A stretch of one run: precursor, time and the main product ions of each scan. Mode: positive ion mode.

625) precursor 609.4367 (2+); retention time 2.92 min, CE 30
- ++++ (>70%): 89.0596
- +++ (30-70%): 133.0856
- ++ (10-30%): 87.0436, 101.0956, 103.0749, 145.1214, 147.1010, 177.1129, 230.2143, 329.9447, 338.0746, 411.1764, 515.9702, 683.4797

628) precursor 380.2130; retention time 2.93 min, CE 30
- ++++ (>70%): 102.1276
- ++ (10-30%): 279.0926
- + (<10%): 60.0808

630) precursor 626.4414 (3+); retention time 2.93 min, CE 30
- ++++ (>70%): 133.0852
- +++ (30-70%): 147.1009, 191.1263, 200.9044, 252.8231, 259.9211, 263.9803, 265.4258, 331.2102, 450.1048, 586.9115
- ++ (10-30%): 176.9140, 203.3451, 215.2527

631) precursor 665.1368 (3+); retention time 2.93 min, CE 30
- ++++ (>70%): 147.1015, 344.5781, 392.5124, 612.8984, 1317.2445
- +++ (30-70%): 158.2391, 209.5656, 226.1354, 231.9771, 238.3817, 262.4447

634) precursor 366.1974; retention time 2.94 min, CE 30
- ++++ (>70%): 88.1119
- +++ (30-70%): 279.0927

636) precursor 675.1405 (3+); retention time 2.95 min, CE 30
- ++++ (>70%): 147.1009, 159.1376, 177.1107, 191.1263, 1393.6016
- +++ (30-70%): 144.2711, 145.1219, 149.4786, 158.9389, 176.4165, 326.4068, 329.5496, 663.3507

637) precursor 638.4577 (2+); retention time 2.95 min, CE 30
- ++++ (>70%): 89.0594
- +++ (30-70%): 92.0064, 92.0122, 133.0853, 145.1220, 189.1484
- ++ (10-30%): 101.0952, 103.0753, 144.0559, 170.1906, 292.4294, 434.5959, 523.8973, 525.3714

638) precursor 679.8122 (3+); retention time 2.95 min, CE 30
- ++++ (>70%): 296.8579, 507.2787, 583.1192, 597.4136, 666.0865, 676.3485, 695.6850, 886.3373, 900.2408, 1288.6542
- +++ (30-70%): 147.1006, 177.1105, 191.1265, 271.7835

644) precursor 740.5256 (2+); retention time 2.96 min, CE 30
- ++++ (>70%): 133.0852, 147.1011
- +++ (30-70%): 103.0748, 145.1209, 159.1376, 167.7744, 177.1117, 191.1272, 411.0341, 620.2172, 660.7280, 675.0493, 1117.4539, 1254.0143

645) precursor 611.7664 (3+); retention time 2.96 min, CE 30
- ++++ (>70%): 133.0847
- +++ (30-70%): 147.1008, 191.1271, 226.2800, 228.3693, 359.2848, 802.2010, 1464.0261
- ++ (10-30%): 131.2667, 142.1299, 143.8995, 147.7890, 147.8013, 159.1374

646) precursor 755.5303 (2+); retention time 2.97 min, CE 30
- ++++ (>70%): 133.0858
- +++ (30-70%): 106.3048, 127.4003, 159.1377, 176.2032, 177.1119, 615.7877, 721.1071, 1088.4485, 1507.7117

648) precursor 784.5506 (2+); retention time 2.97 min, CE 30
- ++++ (>70%): 133.0857, 367.4700, 451.5073, 629.5464, 819.4530, 882.7698, 1133.0935, 1224.7987
- +++ (30-70%): 125.0821, 139.7037, 146.4072, 147.1009, 225.2475, 286.0340

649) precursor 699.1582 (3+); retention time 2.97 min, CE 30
- ++++ (>70%): 147.1010, 522.7504, 635.1516, 1087.4338, 1737.2526
- +++ (30-70%): 169.6763, 177.1120, 205.8508, 253.9865, 301.1730, 369.6308, 388.3267

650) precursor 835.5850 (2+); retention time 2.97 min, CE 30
- ++++ (>70%): 133.0852
- +++ (30-70%): 129.0896, 145.1211, 147.1001, 189.1466, 191.1272, 198.2297, 344.3568, 675.3437, 797.1825, 1311.0573, 1534.4584
- ++ (10-30%): 159.1369, 159.4940

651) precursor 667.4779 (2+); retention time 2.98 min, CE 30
- ++++ (>70%): 92.0079, 133.0858
- +++ (30-70%): 101.0956, 103.0753, 145.1219, 147.1010, 159.1374, 189.5433, 342.1443
- ++ (10-30%): 96.1347, 109.5540, 168.2271, 189.1490, 280.8876

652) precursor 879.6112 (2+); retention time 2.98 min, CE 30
- ++++ (>70%): 348.8741, 1633.1072
- +++ (30-70%): 126.6547, 128.4112, 133.0844, 228.1141, 294.1821, 335.1993, 361.6250, 528.9549

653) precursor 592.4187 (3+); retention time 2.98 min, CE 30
- ++++ (>70%): 133.0856
- +++ (30-70%): 177.1111, 574.6682, 607.3965, 720.9969, 850.1487
- ++ (10-30%): 171.7213, 192.0707

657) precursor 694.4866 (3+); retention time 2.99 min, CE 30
- ++++ (>70%): 501.5632, 873.2436, 1154.5593
- +++ (30-70%): 145.1210, 180.9766, 216.0000, 231.4290, 235.1539, 239.0258, 246.5084, 386.0428

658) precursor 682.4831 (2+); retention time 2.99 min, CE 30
- ++++ (>70%): 103.0750, 133.0858
- +++ (30-70%): 103.1688, 145.1226, 147.1016, 159.1369, 237.6378, 316.1600, 448.1935, 1099.3798

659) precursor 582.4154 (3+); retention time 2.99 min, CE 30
- ++++ (>70%): 133.0853, 147.1009
- +++ (30-70%): 159.1368, 191.1276, 208.4558, 248.4871, 299.1324, 326.4350, 363.7640, 544.1475, 683.8791, 695.6774
- ++ (10-30%): 130.3275

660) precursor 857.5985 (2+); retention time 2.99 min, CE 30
- ++++ (>70%): 133.0858, 177.1112, 206.0446, 643.2831
- +++ (30-70%): 121.1025, 155.2047, 157.2573, 172.6697

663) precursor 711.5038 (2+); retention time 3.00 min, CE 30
- ++++ (>70%): 103.0749, 133.0859
- +++ (30-70%): 145.1214, 147.1014, 159.1378, 191.1274, 235.9961, 272.1583, 698.8058, 753.6486, 914.5314
- ++ (10-30%): 146.8026

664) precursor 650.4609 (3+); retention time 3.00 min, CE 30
- ++++ (>70%): 145.1213, 177.1113, 334.6879, 484.7711, 498.4765, 1399.1398
- +++ (30-70%): 147.1010, 166.8819

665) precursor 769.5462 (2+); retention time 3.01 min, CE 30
- ++++ (>70%): 133.0858, 145.1225, 159.1378, 204.4718, 353.2379, 442.5840, 489.8511, 539.8657, 631.4669, 636.7545, 1153.5778
- +++ (30-70%): 117.5809, 412.6907

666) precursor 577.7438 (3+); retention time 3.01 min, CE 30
- ++++ (>70%): 133.0853
- +++ (30-70%): 159.1370, 191.1272, 215.0653, 221.4318, 246.3834, 250.6602, 307.7598, 697.3360, 1099.2754, 1453.7985
- ++ (10-30%): 205.5171

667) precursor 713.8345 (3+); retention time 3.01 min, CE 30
- ++++ (>70%): 390.4373, 438.8278, 655.6030, 930.7181, 1925.3503
- +++ (30-70%): 147.1008, 185.8300

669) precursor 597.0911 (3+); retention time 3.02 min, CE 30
- ++++ (>70%): 133.0846, 205.1425, 376.5086, 542.5800, 1433.5083, 1669.0808
- +++ (30-70%): 145.1219, 147.1008, 159.1376, 177.0866, 189.1479, 238.3965, 469.9991, 550.0981

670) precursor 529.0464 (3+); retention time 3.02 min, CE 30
- ++++ (>70%): 133.0850
- +++ (30-70%): 139.0551, 147.1007, 158.8265, 159.1361, 174.5011, 185.1884, 202.7831, 225.1687, 253.0210, 284.0685, 812.0892
- ++ (10-30%): 152.5610

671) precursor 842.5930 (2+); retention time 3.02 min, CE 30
- ++++ (>70%): 133.0844, 159.1374, 508.6891, 700.7811, 861.7133, 1016.4378
- +++ (30-70%): 129.0906, 191.1268, 273.3117, 280.2407

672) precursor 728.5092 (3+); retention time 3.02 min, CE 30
- ++++ (>70%): 703.8683, 730.3813, 1443.0730
- +++ (30-70%): 238.0758

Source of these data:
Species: Mus musculus
Acquired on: Thermo Q Exactive Orbitrap
Material: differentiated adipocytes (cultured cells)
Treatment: branched-chain fatty acid mix (iso-FA 16:0, iso-FA 17:0, anteiso-FA 17:0)
Dose: 100 uM
Time: 96 h
Strain: 3T3-L1
Genotype: wild type
Title: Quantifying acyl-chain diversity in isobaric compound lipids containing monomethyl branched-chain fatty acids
